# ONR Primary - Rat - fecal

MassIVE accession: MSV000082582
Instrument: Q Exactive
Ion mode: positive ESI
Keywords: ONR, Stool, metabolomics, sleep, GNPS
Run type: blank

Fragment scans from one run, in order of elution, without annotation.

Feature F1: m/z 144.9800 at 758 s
121.966 [999]
62.929 [175]
103.956 [118]
144.982 [58]

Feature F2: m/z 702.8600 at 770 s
226.951 [999]
158.964 [664]
90.977 [627]
362.927 [127]
413.508 [42]

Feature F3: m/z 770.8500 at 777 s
226.952 [999]
158.964 [687]
90.977 [517]
362.926 [194]
519.135 [49]
440.284 [49]
294.938 [45]
66.974 [35]

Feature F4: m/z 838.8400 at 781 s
226.952 [999]
90.977 [678]
158.964 [651]
673.745 [68]
362.925 [65]
323.666 [64]
450.857 [53]

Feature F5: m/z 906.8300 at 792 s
226.952 [999]
158.964 [451]
90.977 [392]
362.928 [100]
430.915 [83]
486.447 [76]
278.964 [69]

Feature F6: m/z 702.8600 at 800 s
226.952 [999]
158.964 [587]
90.977 [543]
362.926 [97]
294.940 [50]

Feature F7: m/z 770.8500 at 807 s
226.952 [999]
158.964 [639]
90.977 [457]
362.927 [64]
430.917 [49]
649.322 [38]
475.103 [36]
116.871 [34]

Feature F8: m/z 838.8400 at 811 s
226.952 [999]
158.964 [519]
90.977 [428]
362.925 [79]
430.915 [51]
674.875 [50]
294.936 [46]
437.156 [37]
120.088 [36]
282.723 [36]

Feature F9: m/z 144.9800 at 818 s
121.966 [999]
62.929 [195]
103.956 [124]
144.982 [59]

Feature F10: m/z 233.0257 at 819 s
104.008 [999]
87.977 [488]
147.014 [149]
105.004 [101]
118.154 [80]
74.084 [76]
224.281 [73]
210.982 [68]
75.918 [60]
60.910 [57]

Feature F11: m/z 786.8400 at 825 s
174.953 [999]
200.952 [492]
64.978 [424]
310.928 [354]
242.942 [104]
378.917 [103]
90.977 [101]
515.284 [75]
752.711 [72]
389.927 [66]
148.054 [64]
131.871 [56]
68.027 [54]

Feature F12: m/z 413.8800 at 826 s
90.977 [999]
158.964 [364]
64.978 [262]
226.952 [100]

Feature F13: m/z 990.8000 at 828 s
174.953 [999]
200.953 [482]
310.928 [402]
64.978 [391]
90.977 [151]
226.952 [142]
158.964 [138]
378.917 [127]
242.941 [100]
274.786 [84]
911.675 [74]
548.586 [69]
247.923 [67]
93.918 [59]
95.863 [57]
85.983 [54]
63.947 [54]
74.951 [52]

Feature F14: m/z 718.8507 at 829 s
174.953 [999]
64.978 [541]
200.952 [481]
310.928 [299]
378.916 [214]
242.941 [192]
158.964 [177]
90.977 [77]
106.965 [72]
226.952 [53]
205.774 [43]
129.097 [42]
203.924 [40]
51.926 [33]

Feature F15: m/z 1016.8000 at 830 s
200.952 [999]
64.978 [427]
336.928 [222]
90.977 [118]
158.964 [100]
472.901 [91]
374.000 [85]
404.918 [72]
771.124 [69]
528.582 [65]

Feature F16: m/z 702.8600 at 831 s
226.952 [999]
158.964 [607]
90.977 [597]
362.926 [100]
294.938 [35]

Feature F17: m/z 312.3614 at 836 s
312.361 [999]
90.977 [129]
189.114 [127]
213.114 [118]
254.140 [113]
230.141 [89]
148.088 [82]
284.723 [80]
278.708 [72]
210.145 [72]
107.061 [67]
184.890 [65]
62.053 [64]

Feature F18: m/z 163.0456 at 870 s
140.030 [999]
100.024 [653]
163.046 [591]
139.983 [427]
140.973 [310]
84.960 [216]
118.035 [177]
116.966 [164]
80.945 [139]
82.014 [75]
121.958 [63]
122.019 [47]

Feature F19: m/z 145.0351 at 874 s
122.019 [999]
121.966 [265]
84.960 [143]
97.008 [71]
62.929 [55]
103.955 [32]
104.009 [32]

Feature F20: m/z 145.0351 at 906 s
122.019 [999]
84.960 [464]
102.970 [102]
121.966 [90]
97.008 [80]
104.009 [33]

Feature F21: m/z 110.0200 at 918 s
87.004 [999]
77.999 [88]
96.010 [68]
81.034 [33]

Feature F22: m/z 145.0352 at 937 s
122.019 [999]
84.960 [596]
121.966 [142]
102.970 [104]
97.008 [85]
85.963 [48]
